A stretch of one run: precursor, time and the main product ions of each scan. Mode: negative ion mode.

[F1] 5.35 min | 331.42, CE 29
313.33 999
314.29 228
331.20 264

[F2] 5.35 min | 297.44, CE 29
155.05 88
170.98 892
172.16 85
253.40 53
261.37 22
279.11 999
280.17 210
295.38 27
297.23 20

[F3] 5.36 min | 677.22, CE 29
509.14 64
533.06 49
551.20 26
592.96 999
617.07 38
635.23 72

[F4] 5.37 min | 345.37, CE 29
313.30 999
314.23 233
327.36 21
331.32 304
332.34 79

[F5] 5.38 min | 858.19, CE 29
695.43 138
696.48 117
697.51 66
721.55 196
722.45 175
723.55 244
780.44 999
781.46 489
782.66 422
794.48 80

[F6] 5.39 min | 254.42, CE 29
211.36 14
233.38 56
234.39 263
235.46 18
254.31 999

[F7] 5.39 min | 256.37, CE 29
193.81 36
211.23 999
235.20 963
239.10 137
256.33 758

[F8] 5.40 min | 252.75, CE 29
196.07 51
196.84 115
203.01 115
208.18 77
221.01 46
232.61 819
233.41 999
234.26 139
234.93 71
236.81 97

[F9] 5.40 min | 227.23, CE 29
207.99 9
209.11 39
210.04 7
227.17 999

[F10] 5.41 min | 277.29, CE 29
179.04 77
191.08 22
233.24 999
234.25 175
257.19 41
259.12 328
260.18 46
275.09 236

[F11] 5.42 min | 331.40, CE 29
313.29 999
314.32 214
331.18 253

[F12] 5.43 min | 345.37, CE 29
313.27 999
314.31 222
331.26 281
332.27 75

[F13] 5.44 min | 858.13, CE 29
695.44 198
696.61 67
721.50 248
722.50 94
779.87 260
780.53 999
781.48 464
782.37 66
794.50 54
839.31 75

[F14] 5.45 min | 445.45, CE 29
190.93 108
295.28 52
313.23 999
314.23 204
331.38 180
332.47 43
415.39 363
416.37 133
427.38 154
428.47 48

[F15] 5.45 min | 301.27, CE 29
168.82 999
253.36 142
254.20 505
255.26 418
257.12 543
269.08 432
270.15 146
283.24 366
284.98 303
285.98 253

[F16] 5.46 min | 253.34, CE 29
82.83 45
208.22 23
209.19 56
221.20 26
235.07 999
236.18 165
253.18 392

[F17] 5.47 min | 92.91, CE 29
59.94 1
76.89 1
90.03 1
92.69 999

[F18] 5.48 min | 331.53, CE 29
313.37 999
314.32 183
331.24 244

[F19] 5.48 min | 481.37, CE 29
244.96 128
253.16 43
409.34 999
410.37 143
425.36 27

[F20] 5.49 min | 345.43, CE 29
313.27 999
314.30 226
331.21 279
332.34 83

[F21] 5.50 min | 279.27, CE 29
243.33 37
259.12 44
261.11 999
262.24 150

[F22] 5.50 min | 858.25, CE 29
695.43 145
696.48 63
721.58 196
722.60 140
723.72 28
780.00 165
780.61 999
781.53 531
782.40 37
794.56 40

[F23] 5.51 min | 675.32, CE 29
235.12 56
277.21 29
287.08 41
305.16 54
397.18 999
415.25 323
641.65 26

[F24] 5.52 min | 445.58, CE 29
190.93 120
295.25 58
313.30 999
314.28 201
331.27 208
332.34 47
415.46 383
416.44 131
427.49 126
428.48 52

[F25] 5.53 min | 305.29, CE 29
287.15 999

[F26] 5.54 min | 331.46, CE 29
313.27 999
314.27 212
331.31 265

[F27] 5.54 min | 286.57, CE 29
149.14 448
239.26 999
240.18 286
243.35 219
245.22 144
266.57 560
267.51 263
269.24 489
271.14 212
286.33 629

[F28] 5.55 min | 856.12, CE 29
695.43 166
721.52 163
778.36 109
779.92 180
780.54 999
792.57 204
793.64 183
794.79 144
823.75 54
837.58 53

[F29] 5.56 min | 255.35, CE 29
207.06 2
237.09 94
238.27 10
255.33 999

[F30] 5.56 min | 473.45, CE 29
205.11 186
206.23 36
267.14 44
268.11 10
443.34 29
444.47 14
457.37 181
458.42 209
459.36 51
473.29 999

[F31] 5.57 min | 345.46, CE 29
313.32 999
314.26 227
331.29 295
332.31 75

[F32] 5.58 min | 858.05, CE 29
695.46 136
696.62 23
721.59 201
722.54 62
765.54 25
779.87 116
780.56 999
781.54 155

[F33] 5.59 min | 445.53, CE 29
191.06 115
295.36 52
313.31 999
314.36 192
331.30 169
332.38 42
415.38 383
416.32 118
427.40 132
428.45 51

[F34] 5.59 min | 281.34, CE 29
96.89 42
143.62 21
191.11 23
237.14 59
239.14 32
253.60 24
263.16 850
264.26 62
266.32 20
281.28 999

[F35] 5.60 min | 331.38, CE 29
313.29 999
314.33 227
331.24 244

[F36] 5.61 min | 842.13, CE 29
281.21 56
438.52 73
695.40 235
705.46 43
721.62 367
722.68 84
764.48 121
765.44 188
766.59 107
780.43 999

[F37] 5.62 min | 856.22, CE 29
285.17 21
695.50 128
721.51 227
778.54 53
779.88 150
780.54 999
792.52 58
793.43 42
794.59 82
811.23 22

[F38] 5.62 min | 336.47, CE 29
292.06 201
293.34 294
303.34 86
315.25 304
316.20 102
317.19 719
318.36 118
319.21 999
320.03 119
336.32 175

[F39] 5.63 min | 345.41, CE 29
313.33 999
314.28 222
331.24 295
332.33 76

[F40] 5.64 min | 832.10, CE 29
699.77 999
700.73 514
741.71 889
742.77 442
754.50 25

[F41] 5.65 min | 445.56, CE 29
190.89 123
295.27 61
313.27 999
314.27 230
331.33 198
332.34 44
415.34 405
416.45 128
427.37 135
428.43 52

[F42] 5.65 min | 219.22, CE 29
132.89 262
133.84 128
134.97 24
147.01 78
148.00 131
162.17 30
176.02 23
190.02 43
205.15 19
219.13 999

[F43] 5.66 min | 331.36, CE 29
313.28 999
314.24 230
331.32 271

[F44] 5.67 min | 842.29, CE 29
438.50 115
695.48 270
705.50 28
721.55 368
722.51 84
764.41 160
765.54 185
766.58 121
767.73 50
780.53 999

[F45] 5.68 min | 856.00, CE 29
452.52 67
695.46 175
707.40 115
721.41 240
778.51 68
780.31 999
781.06 66
792.45 388
794.44 193
836.51 72

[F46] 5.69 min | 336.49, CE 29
164.81 161
181.04 151
276.16 170
280.31 181
304.33 171
315.39 253
317.29 884
318.31 305
319.31 999
320.27 433

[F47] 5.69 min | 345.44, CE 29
313.24 999
314.26 242
331.29 297
332.26 73

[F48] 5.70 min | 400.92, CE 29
267.80 337
280.19 351
283.32 999
339.42 339
355.26 338
356.96 685
369.32 356
373.52 471
382.44 397
383.51 609

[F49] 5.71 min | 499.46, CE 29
168.99 29
186.94 153
243.07 447
244.01 35
255.19 999
256.18 93
261.16 791
262.26 44

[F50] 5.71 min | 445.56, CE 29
191.06 127
295.27 57
313.25 999
314.22 250
331.35 213
332.30 50
415.37 392
416.30 143
427.38 166
428.42 54

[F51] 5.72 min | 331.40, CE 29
313.36 999
314.35 210
331.23 258

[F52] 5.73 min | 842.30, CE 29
438.43 91
695.47 296
705.38 51
706.38 58
721.56 431
722.58 107
764.39 276
765.45 303
766.56 102
780.52 999

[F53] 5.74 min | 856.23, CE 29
695.49 213
721.55 293
722.55 48
765.59 35
779.99 366
780.60 999
792.57 41
794.50 99

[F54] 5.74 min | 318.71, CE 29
120.10 21
285.46 46
297.45 197
298.49 999
299.52 177
318.48 788

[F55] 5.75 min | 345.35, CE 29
313.36 999
314.34 200
331.29 268
332.23 73

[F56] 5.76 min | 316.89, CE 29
219.20 23
285.22 53
296.36 49
297.45 999
303.50 46
316.57 186

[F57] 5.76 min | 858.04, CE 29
695.54 161
696.50 30
721.53 253
722.54 64
765.51 33
779.63 128
780.49 999
781.58 197
794.49 20

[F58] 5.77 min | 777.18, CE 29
281.24 70
283.26 74
616.59 999
641.75 75
642.72 263
643.75 454
644.72 112
757.75 61
759.74 153
760.71 101

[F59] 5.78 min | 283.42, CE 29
238.83 26
241.23 24
265.26 809
266.23 142
283.27 999

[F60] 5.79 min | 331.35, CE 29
313.35 999
314.34 191
331.29 257

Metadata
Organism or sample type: Nicotiana tabacum
Method: LC-MS negative ion mode, Thermo LTQ
Strain: White Burley
Material: leaf
Dataset: M-CMV infected Nicotiana tabacum
